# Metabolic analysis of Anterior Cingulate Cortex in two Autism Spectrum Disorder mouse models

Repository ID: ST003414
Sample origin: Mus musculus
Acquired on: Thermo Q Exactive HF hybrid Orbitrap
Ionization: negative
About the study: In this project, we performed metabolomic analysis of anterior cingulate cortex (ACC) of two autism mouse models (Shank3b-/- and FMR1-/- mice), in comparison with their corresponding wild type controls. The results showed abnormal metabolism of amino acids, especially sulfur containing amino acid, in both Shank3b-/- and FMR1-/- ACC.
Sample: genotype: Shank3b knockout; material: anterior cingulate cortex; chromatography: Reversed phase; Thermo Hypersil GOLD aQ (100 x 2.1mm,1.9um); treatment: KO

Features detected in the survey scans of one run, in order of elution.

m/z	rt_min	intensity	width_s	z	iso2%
419.0252	1.06	2.0e5	3	-	-
195.9061	1.06	1.8e5	3	-	-
239.9133	1.06	1.6e5	4	-	-
240.9092	1.06	1.5e5	3	-	-
232.9758	1.06	1.2e5	15	-	-
217.8544	1.06	1.1e5	2	-	-
237.8718	1.06	1.1e5	4	-	-
238.8706	1.06	1.1e5	4	-	-
110.0252	1.06	1.1e5	6	-	-
234.8729	1.06	1.1e5	3	-	-
376.1008	1.06	1.0e5	5	-	-
360.0018	1.07	1.1e6	4	1	-
394.9092	1.07	4.6e5	4	-	-
325.0662	1.07	4.3e5	4	1	-
404.1322	1.07	3.5e5	4	-	-
289.0685	1.07	2.7e5	4	-	-
360.9717	1.07	2.3e5	4	-	-
396.9041	1.07	1.7e5	4	-	-
390.1164	1.07	1.6e5	3	-	-
359.0038	1.07	1.5e5	3	-	-
226.0362	1.07	1.5e5	4	-	-
156.9451	1.07	1.1e5	4	-	-
445.8822	1.07	1.0e5	3	-	-
241.2177	1.07	1.0e5	32	-	-
365.8736	1.08	9.6e5	4	1	16
362.8811	1.08	8.1e5	4	-	-
308.9788	1.08	7.4e5	5	-	-
328.9433	1.08	7.2e5	3	-	-
353.0053	1.08	5.9e5	5	-	-
211.0018	1.08	5.6e5	9	-	-
320.9790	1.08	4.2e5	4	-	-
330.9381	1.08	3.1e5	4	-	-
106.9288	1.08	2.8e5	4	-	-
380.0161	1.08	2.7e5	4	-	-
423.9004	1.08	2.6e5	3	-	-
234.9400	1.08	2.4e5	3	-	-
424.8979	1.08	2.4e5	4	-	-
275.8973	1.08	2.2e5	3	-	-
271.0578	1.08	2.2e5	4	-	-
497.0666	1.08	2.2e5	4	-	-
276.3966	1.08	2.0e5	2	-	-
608.9478	1.08	1.9e5	2	-	-
162.9350	1.08	1.6e5	4	-	-
241.0836	1.08	1.3e5	3	-	-
349.8629	1.08	1.0e5	3	-	-
496.8831	1.09	1.1e6	3	1	19
202.9500	1.09	1.1e6	4	-	-
438.9675	1.09	7.7e5	3	-	-
551.0313	1.09	7.4e5	3	-	-
552.0298	1.09	7.4e5	3	1	14
525.0195	1.09	6.6e5	4	-	-
329.9408	1.09	6.1e5	3	-	-
494.8875	1.09	5.9e5	3	-	-
159.9581	1.09	4.1e5	3	-	-
204.9456	1.09	4.0e5	4	-	-
161.9367	1.09	3.9e5	5	-	-
107.9267	1.09	3.8e5	3	-	-
293.9432	1.09	3.7e5	3	-	-
116.9496	1.09	3.5e5	4	-	-
579.0283	1.09	3.5e5	5	-	-
160.9394	1.09	3.0e5	3	-	-
216.0203	1.09	2.6e5	3	-	-
279.9376	1.09	2.4e5	3	-	-
247.4386	1.09	2.4e5	2	-	-
106.9188	1.09	2.4e5	3	-	-
586.9370	1.09	2.4e5	3	-	-
656.6579	1.09	2.3e5	3	-	-
552.8026	1.09	2.3e5	2	-	-
587.9353	1.09	2.3e5	3	1	-
175.9528	1.09	2.2e5	3	-	-
118.9450	1.09	1.8e5	3	-	-
132.9446	1.09	1.8e5	3	-	-
312.9540	1.09	1.4e5	3	-	-
631.0585	1.09	1.3e5	4	-	-
217.9639	1.09	1.3e5	3	-	-
567.0671	1.09	1.3e5	3	-	-
108.9243	1.09	1.2e5	4	-	-
248.4370	1.09	1.1e5	3	-	-
130.9653	1.09	1.0e5	3	-	-
440.9635	1.11	9.6e5	3	-	-
290.9457	1.11	8.7e5	4	1	31
115.9211	1.11	8.2e5	12	-	-
381.9594	1.11	5.8e5	3	-	-
524.0349	1.11	4.8e5	3	-	-
380.9620	1.11	4.7e5	3	-	-
332.0067	1.11	4.0e5	3	-	-
331.0091	1.11	3.6e5	3	-	-
326.9682	1.11	2.9e5	3	-	-
266.9466	1.11	2.6e5	3	-	-
595.1530	1.11	1.4e5	4	-	-
161.0067	1.12	1.0e6	3	-	-
318.9750	1.12	9.7e5	2	-	-
289.9823	1.12	9.7e5	4	-	-
261.0733	1.12	9.4e5	6	-	-
317.9774	1.12	7.4e5	2	-	-
218.0159	1.12	6.8e5	3	-	-
523.0362	1.12	6.4e5	3	-	-
271.9722	1.12	6.0e5	3	-	-
249.9534	1.12	5.2e5	4	-	-
257.0785	1.12	4.3e5	4	-	-
